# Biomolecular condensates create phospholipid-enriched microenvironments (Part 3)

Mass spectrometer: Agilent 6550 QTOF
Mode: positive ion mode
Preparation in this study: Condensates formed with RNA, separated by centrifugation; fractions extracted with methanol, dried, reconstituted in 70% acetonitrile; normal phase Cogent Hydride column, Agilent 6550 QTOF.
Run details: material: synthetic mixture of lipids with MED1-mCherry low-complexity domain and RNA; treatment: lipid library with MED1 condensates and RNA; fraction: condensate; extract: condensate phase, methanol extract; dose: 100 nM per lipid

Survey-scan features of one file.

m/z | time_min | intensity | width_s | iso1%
465.308 | 14.20 | 1.5e5 | 24 | -
417.286 | 14.20 | 9.8e4 | 26 | 26
322.133 | 14.65 | 1.6e5 | 322 | 19
321.130 | 14.73 | 1.2e6 | 316 | -
293.173 | 14.73 | 7.8e5 | 332 | -
292.114 | 14.93 | 1.2e5 | 314 | -
385.091 | 15.03 | 6.5e4 | 104 | -
308.118 | 15.10 | 1.9e6 | 114 | -
307.115 | 15.18 | 1.5e7 | 119 | -
309.119 | 15.23 | 3.2e5 | 116 | 11
174.076 | 15.26 | 7.1e4 | 117 | -
118.123 | 15.87 | 9.3e4 | 23 | -
351.152 | 16.35 | 9.9e4 | 39 | -
315.081 | 16.40 | 3.7e6 | 52 | 10
331.101 | 16.52 | 1.2e5 | 56 | -
329.097 | 16.54 | 5.8e6 | 54 | -
365.167 | 16.54 | 1.5e5 | 44 | -
330.100 | 16.59 | 6.3e5 | 56 | -
314.096 | 16.67 | 1.1e5 | 49 | -
343.112 | 16.75 | 5.9e5 | 55 | -
370.242 | 16.80 | 6.9e4 | 63 | -
344.115 | 16.85 | 7.9e4 | 57 | -
369.239 | 16.90 | 3.1e5 | 64 | -
367.094 | 16.98 | 9.2e4 | 64 | -
346.010 | 17.53 | 1.4e5 | 43 | -
367.992 | 17.53 | 7.2e4 | 45 | 15
337.062 | 17.68 | 2.0e5 | 136 | -
104.992 | 17.81 | 3.7e5 | 79 | -
268.999 | 17.84 | 1.9e5 | 60 | 8
359.044 | 17.84 | 1.0e5 | 114 | -
186.996 | 17.86 | 2.7e5 | 69 | 5
64.015 | 17.93 | 1.1e5 | 125 | -
315.157 | 18.06 | 1.1e5 | 118 | -
351.078 | 18.09 | 7.5e4 | 131 | -
299.162 | 18.14 | 8.2e4 | 124 | -
247.131 | 18.22 | 1.2e5 | 121 | -
347.183 | 18.32 | 2.9e5 | 131 | -
348.187 | 18.44 | 5.5e4 | 130 | -
333.168 | 18.60 | 2.9e5 | 68 | 18
343.112 | 18.95 | 7.0e5 | 91 | 15
314.096 | 19.18 | 1.2e5 | 92 | -
329.097 | 19.21 | 6.8e6 | 98 | -
330.100 | 19.26 | 7.5e5 | 98 | 18
315.081 | 19.59 | 4.1e6 | 111 | 10
294.101 | 20.39 | 3.1e5 | 211 | -
295.103 | 20.44 | 6.0e4 | 210 | -
293.099 | 20.59 | 2.9e6 | 207 | -
351.151 | 21.05 | 3.3e5 | 150 | -
365.167 | 21.23 | 6.0e5 | 183 | 16
322.132 | 22.16 | 1.7e5 | 337 | 20
370.241 | 22.67 | 1.8e5 | 339 | -
369.238 | 23.20 | 8.8e5 | 340 | -
313.982 | 23.20 | 1.0e5 | 166 | -
174.075 | 23.43 | 6.0e4 | 307 | -
307.114 | 23.45 | 1.3e7 | 305 | -
292.113 | 23.50 | 1.2e5 | 219 | -
308.117 | 23.53 | 1.6e6 | 294 | 17
321.129 | 23.80 | 1.3e6 | 334 | -
235.091 | 23.90 | 9.5e4 | 154 | -
351.151 | 24.77 | 7.2e4 | 79 | -
315.079 | 24.95 | 8.5e5 | 65 | 11
237.111 | 24.97 | 1.8e5 | 418 | -
343.110 | 25.10 | 2.4e5 | 52 | 14
223.204 | 25.17 | 1.7e5 | 223 | 19
209.188 | 25.20 | 5.5e4 | 188 | -
299.160 | 25.24 | 6.1e4 | 43 | -
283.201 | 25.50 | 3.2e5 | 58 | 18
59.059 | 25.57 | 1.2e6 | 289 | 3
351.227 | 25.57 | 6.5e5 | 55 | 22
383.254 | 25.58 | 6.4e5 | 330 | 22
335.233 | 25.58 | 4.2e5 | 28 | 21
170.128 | 25.60 | 1.1e6 | 9 | 10
265.177 | 25.60 | 2.0e5 | 7 | 16
111.091 | 25.60 | 6.3e4 | 6 | -
155.128 | 25.62 | 5.8e5 | 4 | -
315.135 | 25.62 | 9.6e4 | 20 | 19
363.155 | 25.62 | 7.0e4 | 19 | 23
156.113 | 25.62 | 6.8e4 | 5 | -
115.122 | 25.62 | 6.4e4 | 4 | -
104.106 | 25.62 | 6.4e4 | 4 | -
331.128 | 25.62 | 5.9e4 | 19 | 18
349.139 | 25.62 | 5.8e4 | 18 | 21
322.236 | 25.63 | 2.1e5 | 5 | 23
338.231 | 25.63 | 2.0e5 | 5 | 21
102.127 | 25.63 | 1.9e5 | 5 | -
331.052 | 25.63 | 1.8e5 | 19 | 14
46.063 | 25.63 | 1.7e5 | 5 | -
270.204 | 25.63 | 1.4e5 | 5 | -
157.168 | 25.65 | 7.6e5 | 5 | 11
370.254 | 25.65 | 2.3e5 | 7 | 27
365.164 | 25.65 | 2.1e5 | 5 | 16
359.083 | 25.65 | 5.9e4 | 17 | 13
345.067 | 25.67 | 4.0e5 | 16 | 13
356.240 | 25.67 | 8.2e4 | 10 | 24
197.150 | 25.70 | 7.6e4 | 13 | -
293.171 | 25.73 | 1.3e6 | 9 | 20
225.145 | 25.73 | 1.2e6 | 9 | -
325.198 | 25.73 | 9.0e5 | 9 | -
221.113 | 25.73 | 7.9e5 | 9 | -
294.202 | 25.73 | 5.7e5 | 9 | -
277.176 | 25.73 | 5.7e5 | 9 | 19
235.165 | 25.73 | 4.1e5 | 10 | 17
251.233 | 25.73 | 3.9e5 | 9 | -
223.201 | 25.73 | 3.9e5 | 9 | 18
310.199 | 25.73 | 2.5e5 | 9 | -
237.217 | 25.73 | 2.4e5 | 9 | -
203.102 | 25.73 | 2.3e5 | 10 | -
219.133 | 25.73 | 1.4e5 | 9 | 17
209.185 | 25.73 | 1.3e5 | 7 | 18
295.199 | 25.73 | 1.3e5 | 9 | -
310.231 | 25.73 | 1.1e5 | 9 | -
302.192 | 25.73 | 1.1e5 | 9 | 18
279.155 | 25.73 | 8.3e4 | 9 | 17
149.019 | 25.73 | 7.7e4 | 9 | -
169.082 | 25.73 | 7.4e4 | 10 | -
291.191 | 25.73 | 5.6e4 | 9 | -
309.202 | 25.75 | 1.9e5 | 9 | -
235.089 | 25.75 | 8.0e4 | 6 | -
257.171 | 25.75 | 5.8e4 | 10 | -
165.092 | 25.82 | 5.9e4 | 39 | -
329.098 | 25.83 | 1.2e6 | 32 | -
209.191 | 25.85 | 1.3e5 | 32 | -
236.174 | 25.85 | 7.3e4 | 32 | -
161.097 | 25.88 | 2.7e5 | 32 | -
343.113 | 25.88 | 1.7e5 | 32 | -
237.223 | 25.90 | 2.6e5 | 32 | -
330.100 | 25.90 | 1.5e5 | 32 | -
118.087 | 25.93 | 6.9e4 | 32 | -
295.204 | 25.96 | 1.3e5 | 32 | -
169.087 | 25.96 | 7.9e4 | 32 | -
291.197 | 25.96 | 6.1e4 | 32 | -
294.208 | 25.98 | 5.9e5 | 32 | -
277.182 | 25.98 | 5.8e5 | 32 | -
235.171 | 25.98 | 4.3e5 | 32 | -
309.207 | 25.98 | 2.0e5 | 32 | -
239.164 | 25.98 | 7.0e4 | 32 | -
257.177 | 25.98 | 6.2e4 | 32 | -
221.119 | 26.01 | 8.2e5 | 32 | 15
251.239 | 26.01 | 3.9e5 | 32 | -
310.237 | 26.01 | 1.2e5 | 32 | -
238.145 | 26.01 | 6.5e4 | 32 | -
265.181 | 26.01 | 6.5e4 | 32 | -
294.180 | 26.03 | 2.7e5 | 32 | -
302.198 | 26.03 | 1.1e5 | 32 | -
224.210 | 26.03 | 7.1e4 | 32 | -
325.197 | 26.05 | 9.7e5 | 31 | -
277.175 | 26.05 | 5.8e5 | 31 | -
237.216 | 26.05 | 2.6e5 | 31 | 18
310.198 | 26.05 | 2.5e5 | 31 | -
203.101 | 26.05 | 2.3e5 | 31 | -
343.106 | 26.05 | 1.7e5 | 31 | -
203.108 | 26.06 | 2.4e5 | 32 | 14
226.153 | 26.06 | 1.8e5 | 32 | -
219.132 | 26.08 | 1.5e5 | 31 | -
330.094 | 26.08 | 1.4e5 | 31 | -
310.230 | 26.08 | 1.2e5 | 31 | -
239.157 | 26.08 | 7.3e4 | 31 | -
118.081 | 26.08 | 6.9e4 | 31 | -
238.138 | 26.08 | 6.3e4 | 31 | -
165.085 | 26.08 | 5.5e4 | 31 | -
315.082 | 26.11 | 2.7e5 | 32 | -
252.242 | 26.11 | 7.3e4 | 32 | -
253.145 | 26.11 | 7.2e4 | 32 | -
225.151 | 26.13 | 1.3e6 | 32 | -
326.206 | 26.13 | 2.1e5 | 32 | -
278.185 | 26.13 | 1.1e5 | 32 | -
249.109 | 26.13 | 6.9e4 | 36 | 13
149.024 | 26.16 | 8.7e4 | 32 | -
279.161 | 26.16 | 8.1e4 | 32 | -
237.114 | 26.18 | 5.0e5 | 32 | -
235.094 | 26.18 | 1.0e5 | 36 | -
292.115 | 26.18 | 6.3e4 | 32 | -
225.144 | 26.20 | 1.3e6 | 31 | -
294.174 | 26.20 | 2.8e5 | 31 | -
295.197 | 26.20 | 1.3e5 | 26 | -
279.154 | 26.20 | 8.1e4 | 31 | 21
312.191 | 26.21 | 1.8e5 | 32 | -
315.075 | 26.23 | 2.7e5 | 31 | -
149.018 | 26.23 | 8.7e4 | 31 | -
161.091 | 26.26 | 2.6e5 | 31 | -
292.109 | 26.31 | 6.7e4 | 31 | -
265.174 | 26.31 | 6.6e4 | 31 | -
311.182 | 26.33 | 9.4e5 | 31 | -
326.199 | 26.33 | 2.1e5 | 31 | 16
249.103 | 26.33 | 7.4e4 | 31 | -
226.147 | 26.36 | 2.0e5 | 31 | -
278.178 | 26.36 | 1.1e5 | 31 | -
209.112 | 26.36 | 1.1e5 | 31 | -
197.148 | 26.36 | 8.1e4 | 31 | -
252.235 | 26.36 | 7.3e4 | 31 | -
321.125 | 26.38 | 1.2e6 | 31 | 13
237.107 | 26.38 | 5.0e5 | 31 | -
225.151 | 26.39 | 1.3e6 | 7 | 14
325.203 | 26.39 | 9.5e5 | 7 | 22
59.060 | 26.39 | 1.5e5 | 7 | -
209.191 | 26.39 | 1.3e5 | 7 | 17
253.145 | 26.39 | 6.9e4 | 7 | 18
307.116 | 26.41 | 7.6e6 | 7 | 11
221.119 | 26.41 | 8.1e5 | 7 | -
161.097 | 26.41 | 2.6e5 | 7 | -
294.103 | 26.41 | 2.2e5 | 7 | 18
330.100 | 26.41 | 1.3e5 | 7 | -
235.095 | 26.41 | 1.1e5 | 7 | -
278.185 | 26.41 | 1.1e5 | 7 | -
209.119 | 26.41 | 1.1e5 | 7 | -
239.164 | 26.41 | 7.1e4 | 7 | -
224.210 | 26.41 | 6.8e4 | 7 | -
291.197 | 26.41 | 5.5e4 | 7 | 25
235.088 | 26.43 | 1.1e5 | 31 | -
293.177 | 26.44 | 1.4e6 | 7 | 20
311.188 | 26.44 | 9.2e5 | 7 | 19
237.114 | 26.44 | 5.1e5 | 7 | -
235.171 | 26.44 | 4.0e5 | 7 | -
322.134 | 26.44 | 1.6e5 | 7 | 20
149.025 | 26.44 | 9.1e4 | 7 | -
169.087 | 26.44 | 8.0e4 | 7 | -
238.145 | 26.44 | 6.3e4 | 7 | -
294.097 | 26.48 | 2.2e5 | 31 | -
309.114 | 26.48 | 1.6e5 | 31 | -
169.080 | 26.48 | 8.0e4 | 31 | -
238.111 | 26.48 | 7.9e4 | 31 | -
209.154 | 26.56 | 5.5e4 | 9 | -
149.024 | 26.58 | 8.8e4 | 9 | -
238.145 | 26.58 | 6.3e4 | 9 | -
329.098 | 26.59 | 1.1e6 | 9 | -
294.208 | 26.59 | 5.7e5 | 9 | -
277.182 | 26.59 | 5.6e5 | 9 | 20
161.097 | 26.59 | 2.5e5 | 9 | -
203.108 | 26.59 | 2.3e5 | 9 | -
309.207 | 26.59 | 1.9e5 | 9 | -
59.060 | 26.59 | 1.4e5 | 9 | -
295.203 | 26.59 | 1.3e5 | 9 | -
169.087 | 26.59 | 8.3e4 | 9 | 11
118.087 | 26.59 | 6.5e4 | 9 | -
265.181 | 26.59 | 6.1e4 | 9 | 19
165.092 | 26.59 | 5.4e4 | 9 | -
311.188 | 26.61 | 9.5e5 | 9 | -
308.119 | 26.61 | 9.1e5 | 9 | 18
237.114 | 26.61 | 5.1e5 | 9 | 15
219.139 | 26.61 | 1.5e5 | 9 | -
209.191 | 26.61 | 1.4e5 | 9 | 17
310.237 | 26.61 | 1.2e5 | 9 | -
302.198 | 26.61 | 1.1e5 | 9 | 19
279.161 | 26.61 | 8.1e4 | 9 | 19
239.164 | 26.61 | 7.5e4 | 9 | -
351.229 | 26.61 | 7.5e4 | 9 | -
249.110 | 26.61 | 7.2e4 | 9 | -
253.145 | 26.61 | 7.1e4 | 9 | 18
252.242 | 26.61 | 7.0e4 | 9 | -
292.115 | 26.61 | 6.6e4 | 9 | -
315.082 | 26.62 | 2.8e5 | 9 | -
197.155 | 26.62 | 7.9e4 | 9 | 15
326.206 | 26.66 | 2.1e5 | 9 | -
225.144 | 26.71 | 1.3e6 | 12 | -
329.091 | 26.71 | 1.0e6 | 12 | -
325.197 | 26.71 | 9.4e5 | 12 | 22
221.112 | 26.71 | 7.7e5 | 12 | -
277.175 | 26.71 | 5.5e5 | 12 | 20
237.216 | 26.71 | 2.3e5 | 12 | 19
343.106 | 26.71 | 1.5e5 | 12 | 14
209.112 | 26.71 | 1.1e5 | 12 | -
239.158 | 26.71 | 6.7e4 | 12 | -
383.249 | 26.71 | 5.8e4 | 12 | -
235.088 | 26.73 | 1.2e5 | 12 | -
197.148 | 26.73 | 8.0e4 | 12 | -
252.235 | 26.73 | 6.9e4 | 12 | -
236.167 | 26.73 | 6.6e4 | 12 | -
291.190 | 26.73 | 5.7e4 | 12 | 24
149.018 | 26.77 | 8.6e4 | 12 | -
253.138 | 26.77 | 6.8e4 | 12 | -
257.170 | 26.77 | 5.9e4 | 12 | -
169.080 | 26.81 | 7.8e4 | 12 | -
224.203 | 26.81 | 6.6e4 | 12 | -
161.091 | 26.84 | 2.5e5 | 12 | -
310.230 | 26.84 | 1.2e5 | 12 | -
293.170 | 26.86 | 1.4e6 | 12 | 19
294.201 | 26.86 | 5.5e5 | 12 | -
251.232 | 26.86 | 3.7e5 | 12 | -
309.201 | 26.86 | 2.0e5 | 12 | -
226.147 | 26.86 | 1.8e5 | 12 | -
312.184 | 26.86 | 1.8e5 | 12 | -
222.115 | 26.86 | 1.2e5 | 12 | -
315.075 | 26.87 | 2.7e5 | 12 | 13
294.096 | 26.87 | 2.3e5 | 12 | -
329.098 | 26.92 | 1.0e6 | 5 | 13
237.114 | 26.92 | 5.0e5 | 5 | -
226.154 | 26.92 | 1.8e5 | 5 | -
343.113 | 26.92 | 1.5e5 | 5 | -
253.145 | 26.92 | 7.0e4 | 5 | 15
308.119 | 26.94 | 9.1e5 | 5 | -
203.108 | 26.94 | 2.3e5 | 5 | -
209.119 | 26.94 | 1.1e5 | 5 | 13
292.116 | 26.94 | 6.7e4 | 5 | -
315.082 | 26.97 | 2.7e5 | 5 | 12
169.087 | 26.97 | 7.7e4 | 5 | -
236.174 | 26.97 | 6.8e4 | 5 | -
257.177 | 26.97 | 5.8e4 | 5 | -
293.093 | 27.01 | 2.2e6 | 10 | -
251.232 | 27.01 | 3.8e5 | 10 | 19
203.100 | 27.01 | 2.2e5 | 10 | -
312.184 | 27.01 | 1.8e5 | 10 | -
322.127 | 27.01 | 1.6e5 | 10 | 21
59.055 | 27.01 | 1.1e5 | 10 | -
149.018 | 27.01 | 8.7e4 | 10 | -
197.147 | 27.01 | 8.5e4 | 10 | -
239.158 | 27.01 | 7.2e4 | 10 | -
236.167 | 27.01 | 7.1e4 | 10 | -
118.081 | 27.01 | 6.5e4 | 10 | -
238.137 | 27.01 | 5.9e4 | 10 | -
223.200 | 27.02 | 3.7e5 | 10 | 18
309.114 | 27.02 | 1.7e5 | 10 | 11
343.106 | 27.02 | 1.5e5 | 10 | -
219.132 | 27.02 | 1.4e5 | 10 | -
277.175 | 27.04 | 5.5e5 | 10 | -
161.091 | 27.04 | 2.5e5 | 10 | -
169.080 | 27.04 | 8.1e4 | 10 | -
238.110 | 27.04 | 7.6e4 | 10 | -
257.170 | 27.04 | 6.3e4 | 10 | 21
294.096 | 27.06 | 2.5e5 | 10 | 18
209.112 | 27.06 | 1.1e5 | 10 | -
302.191 | 27.06 | 1.1e5 | 10 | -
278.185 | 27.14 | 1.1e5 | 59 | -
169.087 | 27.19 | 7.6e4 | 59 | -
343.112 | 27.22 | 1.4e5 | 59 | -
330.100 | 27.25 | 1.2e5 | 59 | 20
252.242 | 27.25 | 6.8e4 | 59 | -
161.097 | 27.30 | 2.5e5 | 59 | -
219.139 | 27.30 | 1.4e5 | 59 | -
310.237 | 27.30 | 1.1e5 | 59 | -
277.182 | 27.34 | 5.6e5 | 59 | -
237.223 | 27.34 | 2.3e5 | 59 | -
203.108 | 27.34 | 2.2e5 | 59 | -
309.207 | 27.34 | 1.9e5 | 59 | -
222.122 | 27.34 | 1.2e5 | 59 | -
302.198 | 27.34 | 1.1e5 | 59 | 19
236.174 | 27.34 | 7.0e4 | 59 | -
257.177 | 27.34 | 6.2e4 | 59 | -
238.144 | 27.34 | 5.8e4 | 59 | -
253.145 | 27.37 | 6.8e4 | 59 | -
225.151 | 27.44 | 1.3e6 | 59 | -
311.188 | 27.44 | 9.2e5 | 59 | -
326.206 | 27.44 | 2.1e5 | 59 | 16
118.087 | 27.44 | 6.6e4 | 59 | -
237.114 | 27.45 | 5.0e5 | 59 | -
322.134 | 27.45 | 1.7e5 | 59 | -
149.024 | 27.45 | 8.9e4 | 59 | -
292.115 | 27.45 | 7.1e4 | 59 | -
315.082 | 27.78 | 2.9e5 | 59 | -
209.119 | 27.80 | 1.1e5 | 59 | -
239.164 | 27.80 | 7.0e4 | 59 | 19
293.177 | 27.82 | 1.4e6 | 59 | -
224.210 | 27.90 | 6.4e4 | 59 | -
321.131 | 27.95 | 1.3e6 | 59 | -
307.116 | 27.96 | 8.5e6 | 59 | 11
238.117 | 27.96 | 7.8e4 | 59 | -
295.105 | 27.98 | 5.6e4 | 59 | -
293.100 | 28.03 | 2.6e6 | 59 | -
309.120 | 28.03 | 1.8e5 | 59 | -
235.095 | 28.03 | 1.3e5 | 59 | -
